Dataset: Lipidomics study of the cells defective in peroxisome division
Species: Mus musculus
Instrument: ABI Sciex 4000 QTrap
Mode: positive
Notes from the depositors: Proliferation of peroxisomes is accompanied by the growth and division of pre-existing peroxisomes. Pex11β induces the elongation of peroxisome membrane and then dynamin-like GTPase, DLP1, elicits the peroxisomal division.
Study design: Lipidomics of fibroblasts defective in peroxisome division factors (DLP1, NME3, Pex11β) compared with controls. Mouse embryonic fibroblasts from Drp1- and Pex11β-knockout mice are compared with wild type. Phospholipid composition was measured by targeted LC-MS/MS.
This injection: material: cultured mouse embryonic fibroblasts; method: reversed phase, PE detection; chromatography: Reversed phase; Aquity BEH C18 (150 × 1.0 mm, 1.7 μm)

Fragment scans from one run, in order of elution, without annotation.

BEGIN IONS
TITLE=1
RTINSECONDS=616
1028.6 100
947.5 100
532.9 100
435.5 100
END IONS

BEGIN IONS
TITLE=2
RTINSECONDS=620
514.0 17
513.7 17
467.8 17
454.8 17
454.3 100
454.0 50
453.6 17
453.3 17
453.1 17
440.1 17
END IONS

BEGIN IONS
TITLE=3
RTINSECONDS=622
660.3 100
607.0 100
519.9 100
518.8 100
517.8 100
438.5 100
END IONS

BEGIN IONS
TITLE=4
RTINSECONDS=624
685.6 100
450.3 100
END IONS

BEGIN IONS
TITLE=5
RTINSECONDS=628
497.1 67
486.0 33
471.7 33
455.1 33
454.3 33
453.8 100
453.6 67
453.5 33
453.2 67
410.1 33
END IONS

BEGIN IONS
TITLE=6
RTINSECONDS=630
518.5 50
518.0 100
517.3 50
438.7 50
END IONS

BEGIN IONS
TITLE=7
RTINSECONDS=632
467.7 100
435.9 100
426.1 100
END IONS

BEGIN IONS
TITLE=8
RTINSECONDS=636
514.4 100
507.9 50
472.4 50
468.0 100
454.6 100
454.1 50
451.5 100
439.7 50
428.5 50
408.4 50
END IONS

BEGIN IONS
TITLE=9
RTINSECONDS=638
871.6 50
521.6 100
519.0 100
518.3 50
517.6 50
516.5 50
492.2 50
474.7 100
420.9 50
END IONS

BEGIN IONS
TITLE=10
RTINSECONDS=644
666.1 33
514.0 67
508.1 33
506.7 33
454.7 33
454.0 100
453.6 67
453.3 33
END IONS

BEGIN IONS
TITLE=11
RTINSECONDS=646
1126.1 100
520.1 50
518.3 50
518.0 50
437.0 50
END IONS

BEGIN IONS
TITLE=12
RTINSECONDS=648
672.9 100
619.0 100
455.0 100
422.5 100
END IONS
